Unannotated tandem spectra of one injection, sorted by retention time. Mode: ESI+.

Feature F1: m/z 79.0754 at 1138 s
63.998 100
61.011 34
62.019 8
62.990 4

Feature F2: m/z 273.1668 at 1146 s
273.167 100
255.175 58
227.180 10
213.164 4
175.112 4
157.101 3
171.117 3
255.140 3
255.209 2
95.086 2
199.149 2
173.133 2
185.133 2
203.107 2

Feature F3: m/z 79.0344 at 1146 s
63.998 100
61.011 34
62.019 9
62.990 4

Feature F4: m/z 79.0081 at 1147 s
63.998 100
61.011 35
62.019 9
62.990 4

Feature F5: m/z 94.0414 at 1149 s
94.042 100
66.047 19
65.039 2
53.039 2
74.026 1

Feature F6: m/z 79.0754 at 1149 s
63.998 100
61.011 34
62.019 9
62.990 4

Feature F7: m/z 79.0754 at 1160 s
63.998 100
61.011 34
62.019 8
62.990 4

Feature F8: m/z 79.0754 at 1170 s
63.998 100
61.011 35
62.019 9
62.990 4

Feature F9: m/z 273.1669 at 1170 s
273.168 100
255.175 79
227.180 17
255.211 3
157.101 3
175.112 2
213.164 2
185.133 2
159.117 2

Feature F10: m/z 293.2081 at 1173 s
293.210 100
95.086 13
275.180 13
123.117 9
121.102 9
275.201 8
81.070 8
109.101 8
275.143 7
261.184 7
123.024 7
181.101 7
209.133 7
251.143 6

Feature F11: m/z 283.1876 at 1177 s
283.188 100
265.159 8
265.195 8
123.117 7
237.164 7
109.101 6
251.180 5
81.070 5
69.070 5
95.086 5
233.227 4
195.117 4
83.086 4
135.117 4

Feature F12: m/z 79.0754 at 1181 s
63.998 100
61.011 35
62.019 8
62.990 4

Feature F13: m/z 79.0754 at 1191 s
63.998 100
61.011 34
62.019 8
62.990 4

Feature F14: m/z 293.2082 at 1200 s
293.210 100
95.086 9
109.101 8
275.144 8
275.201 7
149.133 7
121.101 7
69.070 6
81.070 6
123.117 6
159.117 5
170.931 5
107.086 5
287.333 4

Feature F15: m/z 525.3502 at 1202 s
525.351 100
89.060 1
57.070 1
270.152 1
507.311 1
269.149 1

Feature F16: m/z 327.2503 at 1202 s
327.251 100
309.183 2
57.070 1
309.221 1
95.085 1
109.101 1
159.117 1
121.101 1
281.226 1
81.070 1
313.179 1
62.982 1
253.196 1
171.117 1

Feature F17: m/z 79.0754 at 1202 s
63.998 100
61.011 34
62.019 8
62.990 3

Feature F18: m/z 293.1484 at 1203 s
293.150 100
95.086 3
93.070 3
275.144 2
81.070 2
275.201 2
62.982 2
159.151 1
107.086 1
141.958 1
50.984 1
97.102 1
119.148 1
210.977 1

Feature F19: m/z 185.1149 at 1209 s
185.115 100
157.101 12
139.042 11
129.018 9
170.109 5
143.086 5
57.070 4
113.937 4
66.958 4
51.070 3

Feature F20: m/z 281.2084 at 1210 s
281.209 100
95.086 17
109.101 16
81.070 14
67.054 12
263.179 10
221.133 10
69.070 9
97.101 9
83.086 8
71.086 8
57.070 7
157.101 7
263.143 6

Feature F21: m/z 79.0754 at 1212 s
63.998 100
61.011 34
62.019 8
62.990 4

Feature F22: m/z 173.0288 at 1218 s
159.013 100
173.029 27
144.998 11
130.982 9
156.998 6
116.966 6
155.070 3
131.086 3
111.044 3
145.101 2

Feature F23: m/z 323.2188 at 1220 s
323.219 100
62.982 13
103.985 2
209.076 2
209.087 2
305.190 1
291.157 1
309.149 1
291.139 1
157.063 1

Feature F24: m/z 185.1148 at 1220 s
185.115 100
157.102 13
129.019 7
139.042 7
143.086 5
97.901 5
170.110 4
90.881 4
181.928 4
104.062 4
82.954 4

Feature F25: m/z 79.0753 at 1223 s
63.998 100
61.011 34
62.019 8
62.990 4

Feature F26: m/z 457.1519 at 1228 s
457.153 100
345.027 2
399.309 2
275.110 1

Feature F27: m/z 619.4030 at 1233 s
583.393 100
619.397 54
583.895 37
347.217 4
59.049 2
582.887 2

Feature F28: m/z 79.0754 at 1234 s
63.998 100
61.011 34
62.019 8
62.990 4

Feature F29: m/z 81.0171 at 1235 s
81.017 100
65.994 61
63.007 21
64.014 5
79.054 3
64.986 2

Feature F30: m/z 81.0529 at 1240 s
81.053 100
65.994 41
63.007 15
64.014 4
79.054 2
64.986 2

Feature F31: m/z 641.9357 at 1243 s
641.937 100
283.263 17
284.267 14
59.049 2
255.233 1
71.086 1
89.060 1
256.236 1
311.295 1
312.298 1
57.070 1
612.415 1

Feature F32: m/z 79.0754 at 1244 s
63.998 100
61.011 35
62.019 9
62.990 4

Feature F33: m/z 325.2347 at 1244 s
325.235 100
142.939 26
86.097 3
233.166 1
91.054 1
137.132 1
62.982 1
279.231 1
81.904 1
293.189 1
292.021 1
148.048 1
134.063 1
132.864 1

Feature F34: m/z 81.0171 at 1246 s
81.017 100
65.994 60
63.007 20
64.014 5
79.054 3
64.986 2

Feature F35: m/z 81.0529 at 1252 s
81.053 100
65.994 47
63.007 16
64.014 4
64.986 2
79.054 2

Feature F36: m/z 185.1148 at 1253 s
185.115 100
139.042 10
157.101 8
143.086 6
129.018 4
79.026 4
72.000 4
57.035 4
68.896 4
50.075 3
152.048 3

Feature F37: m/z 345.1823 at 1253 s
345.184 100
273.168 14
313.085 4
62.982 2
295.749 1
313.215 1
82.092 1
288.790 1
313.175 1
130.062 1
221.977 1
93.980 1
310.369 1
59.907 1

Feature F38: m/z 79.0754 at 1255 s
63.998 100
61.011 35
62.019 8
62.990 4

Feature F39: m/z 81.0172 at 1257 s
81.017 100
65.994 61
63.007 20
64.015 5
79.054 2
64.986 2

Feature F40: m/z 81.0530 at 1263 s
81.053 100
65.994 43
63.007 16
64.014 4
64.986 2
79.054 1

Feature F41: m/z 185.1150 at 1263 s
185.115 100
139.043 9
157.102 9
129.018 8
143.086 4
129.070 4
98.005 3

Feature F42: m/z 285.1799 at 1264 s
285.181 100
57.070 2
55.003 2
71.085 1
277.000 1
78.944 1
258.808 1

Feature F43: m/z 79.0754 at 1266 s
63.998 100
61.011 34
62.019 8
62.990 4

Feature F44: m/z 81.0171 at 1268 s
81.017 100
65.994 61
63.007 21
64.014 5
79.054 2
64.986 2

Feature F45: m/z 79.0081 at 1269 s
63.998 100
61.011 35
62.019 9
62.990 3

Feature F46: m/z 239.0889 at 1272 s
239.090 100
225.055 5
90.977 5
86.080 4
55.969 3

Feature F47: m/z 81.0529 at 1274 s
81.053 100
65.994 47
63.007 15
64.014 3
64.986 2
79.054 2

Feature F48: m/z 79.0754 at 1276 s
63.998 100
61.011 34
62.019 8
62.990 4

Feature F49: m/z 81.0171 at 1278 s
81.017 100
65.994 60
63.007 22
64.015 5
64.986 2
79.054 2

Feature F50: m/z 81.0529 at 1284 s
81.053 100
65.994 41
63.007 15
64.015 3
64.986 2
79.054 1
61.011 1

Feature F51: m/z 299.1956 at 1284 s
299.197 100
62.982 3
95.977 2
296.325 2
54.029 2
76.945 2

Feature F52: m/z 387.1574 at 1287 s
387.158 100
207.092 4
355.072 2
285.010 2
91.058 1
193.066 1
73.047 1
192.081 1
315.334 1
310.928 1
172.810 1
198.088 1
137.975 1
80.037 1

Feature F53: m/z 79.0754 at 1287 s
63.998 100
61.011 34
62.019 8
62.990 4

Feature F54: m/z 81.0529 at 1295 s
81.053 100
65.994 40
63.007 14
64.014 4
79.054 1
64.986 1
54.042 1

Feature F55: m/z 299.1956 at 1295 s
299.197 100
62.982 6
120.872 5
255.133 5
75.024 4
286.143 4
85.102 4
80.097 4
168.858 4

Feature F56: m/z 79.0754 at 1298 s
63.998 100
61.011 34
62.019 8
62.990 3

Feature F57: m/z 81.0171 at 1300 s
81.017 100
65.994 61
63.007 21
64.014 4
64.986 3
79.054 2

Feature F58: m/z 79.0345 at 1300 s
63.998 100
61.011 34
62.019 8
62.990 4

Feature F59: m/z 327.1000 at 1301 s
327.100 100
144.934 3
255.157 3
89.060 2
109.101 2
198.965 2
57.070 2
172.947 2
142.939 2
93.964 1
317.038 1
63.909 1
153.954 1
279.145 1

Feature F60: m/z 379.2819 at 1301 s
379.282 100
106.951 37
62.982 16
311.125 14
191.117 12
336.035 12
78.937 11
212.050 11
316.094 10
128.025 10

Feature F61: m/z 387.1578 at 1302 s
387.158 100
207.092 4
91.058 1
178.783 1
285.010 1
315.180 1
329.194 1
351.785 1
51.904 1
170.036 1

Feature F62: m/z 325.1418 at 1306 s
142.939 100
325.143 10
86.097 7
91.054 2
233.166 2

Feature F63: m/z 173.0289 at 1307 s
159.014 100
173.029 27
130.982 11
144.998 10
116.966 6
156.998 6
155.071 2

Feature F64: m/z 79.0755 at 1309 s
63.998 100
61.011 34
62.019 9
62.990 4

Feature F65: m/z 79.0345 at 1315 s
63.998 100
61.011 34
62.019 8
62.990 4

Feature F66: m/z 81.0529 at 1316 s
81.053 100
65.994 42
63.007 14
64.014 3
79.054 2
64.986 1

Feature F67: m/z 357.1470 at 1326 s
357.147 100
142.939 6
325.084 5
272.310 2
62.982 2
328.818 2
56.943 1
69.910 1

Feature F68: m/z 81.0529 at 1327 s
81.053 100
65.994 44
63.007 15
64.015 3
79.054 2
64.986 1

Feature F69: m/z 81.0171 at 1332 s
81.017 100
65.994 59
63.007 20
64.014 5
64.986 3
79.054 2

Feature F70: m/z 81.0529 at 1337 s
81.053 100
65.994 46
63.007 16
64.015 4
79.054 2
64.986 1
54.042 1

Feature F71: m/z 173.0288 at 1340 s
159.013 100
173.029 28
144.998 12
130.982 9
156.998 6
116.966 6
111.044 2
155.070 2

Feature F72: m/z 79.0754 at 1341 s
63.998 100
61.011 35
62.019 8
62.990 4

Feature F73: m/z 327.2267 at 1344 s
327.227 100
209.855 2
89.060 2
255.157 2
62.982 1
57.070 1
247.738 1

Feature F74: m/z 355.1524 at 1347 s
355.153 100
142.939 53
91.057 2
285.010 2
275.195 2
95.086 2
81.070 1
97.101 1
337.217 1
73.047 1
326.726 1
60.076 1

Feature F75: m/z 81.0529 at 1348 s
81.053 100
65.994 45
63.007 15
64.015 4
79.054 2
64.986 2

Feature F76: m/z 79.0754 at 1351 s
63.998 100
61.011 34
62.019 8
62.990 4

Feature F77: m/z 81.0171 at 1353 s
81.017 100
65.994 64
63.007 21
64.014 5
79.054 2
64.986 2
54.042 1

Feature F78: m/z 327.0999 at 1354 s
327.100 100
89.060 1
57.070 1
255.157 1
209.004 1
279.962 1
214.889 1
71.086 1
208.994 1
213.095 1
206.110 1
134.049 1
149.168 1
155.124 1

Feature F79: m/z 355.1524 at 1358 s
355.153 100
142.939 52
91.058 3
285.010 2
62.982 2
275.196 1
287.067 1
287.195 1

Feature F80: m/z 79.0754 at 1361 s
63.998 100
61.011 35
62.019 8
62.990 4

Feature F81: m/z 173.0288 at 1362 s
159.013 100
173.029 29
144.998 11
130.982 9
156.998 8
116.966 6
155.070 2

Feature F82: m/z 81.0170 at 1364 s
81.017 100
65.994 62
63.007 21
64.014 5
64.986 3
79.054 2

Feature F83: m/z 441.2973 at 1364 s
441.295 100
315.157 25
373.120 7
90.977 6
171.006 5
95.086 5
268.096 5
83.028 5
69.934 5
60.917 5
320.274 4
346.854 4
62.982 4
113.951 4

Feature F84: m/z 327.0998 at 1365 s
327.100 100
89.060 2
62.982 1
255.157 1
57.070 1
257.891 1
195.145 1
101.111 1
194.237 1
89.920 1
206.953 1
66.951 1
90.047 1

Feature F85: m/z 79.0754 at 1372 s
63.998 100
61.011 34
62.019 8
62.990 3

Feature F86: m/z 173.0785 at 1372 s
159.013 100
173.079 69
144.998 11
130.982 10
156.998 7
116.966 5
111.044 2

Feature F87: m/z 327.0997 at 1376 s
327.100 100
57.070 3
89.060 2
255.157 2
259.157 1
99.883 1
92.899 1
252.197 1
109.995 1

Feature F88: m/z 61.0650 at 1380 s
61.065 100
61.084 24
61.011 11
61.040 5

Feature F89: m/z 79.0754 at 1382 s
63.998 100
61.011 34
62.019 9
62.990 4

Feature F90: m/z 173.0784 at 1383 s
159.013 100
173.079 73
144.998 10
130.982 8
156.998 6
116.966 4

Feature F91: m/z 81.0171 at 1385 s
81.017 100
65.994 64
63.007 20
64.014 4
64.986 2
79.054 2

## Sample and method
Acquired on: Q Exactive HF
Preparation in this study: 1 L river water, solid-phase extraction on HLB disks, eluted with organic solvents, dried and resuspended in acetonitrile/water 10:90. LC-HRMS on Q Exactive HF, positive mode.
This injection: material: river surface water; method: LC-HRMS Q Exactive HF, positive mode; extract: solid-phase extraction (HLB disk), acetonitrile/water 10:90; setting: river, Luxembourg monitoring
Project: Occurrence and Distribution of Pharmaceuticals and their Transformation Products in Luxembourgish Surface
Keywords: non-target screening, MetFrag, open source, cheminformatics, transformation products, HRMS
